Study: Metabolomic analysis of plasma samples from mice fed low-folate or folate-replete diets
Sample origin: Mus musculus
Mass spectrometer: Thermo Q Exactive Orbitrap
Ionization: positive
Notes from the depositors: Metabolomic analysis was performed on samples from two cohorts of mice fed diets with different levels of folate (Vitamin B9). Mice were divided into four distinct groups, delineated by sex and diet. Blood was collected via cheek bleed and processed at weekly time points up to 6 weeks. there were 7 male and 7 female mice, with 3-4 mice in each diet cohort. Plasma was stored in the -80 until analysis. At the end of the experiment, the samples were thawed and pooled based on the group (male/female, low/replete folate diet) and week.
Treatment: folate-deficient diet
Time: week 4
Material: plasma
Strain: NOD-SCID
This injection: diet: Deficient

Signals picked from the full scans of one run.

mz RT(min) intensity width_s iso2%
137.027 6.16 1.6e5 14 -
326.844 6.16 1.4e5 12 -
118.093 6.18 4.5e5 16 -
132.108 6.18 3.8e5 8 -
428.204 6.18 3.8e5 13 -
270.091 6.18 2.9e5 19 -
875.120 6.18 2.7e5 9 -
158.118 6.18 2.7e5 42 -
134.106 6.18 2.3e5 14 -
768.552 6.18 1.4e5 8 -
138.122 6.18 1.3e5 12 -
109.076 6.20 1.5e5 12 -
353.207 6.20 1.3e5 8 -
221.035 6.22 2.2e5 15 -
332.096 6.22 2.1e5 13 -
616.177 6.22 1.9e5 9 -
288.192 6.22 1.5e5 11 -
272.150 6.22 1.4e5 41 -
217.107 6.22 1.4e5 13 -
223.033 6.22 1.3e5 8 -
746.568 6.22 1.3e5 7 -
114.091 6.24 8.6e5 302 -
874.453 6.24 7.0e5 20 -
212.087 6.24 4.4e5 9 -
145.986 6.24 4.3e5 157 -
138.043 6.24 2.9e5 13 -
133.099 6.24 2.6e5 13 -
502.158 6.24 2.0e5 12 -
215.102 6.24 1.6e5 8 -
118.094 6.26 4.6e5 11 -
118.101 6.26 4.2e5 12 -
241.155 6.26 4.0e5 56 -
276.196 6.26 3.8e5 89 -
156.077 6.26 2.8e5 21 -
773.587 6.26 2.7e5 63 -
159.028 6.26 1.7e5 14 -
171.138 6.26 1.4e5 13 -
394.189 6.26 1.3e5 25 -
152.082 6.26 1.3e5 11 -
118.051 6.28 9.6e5 6 -
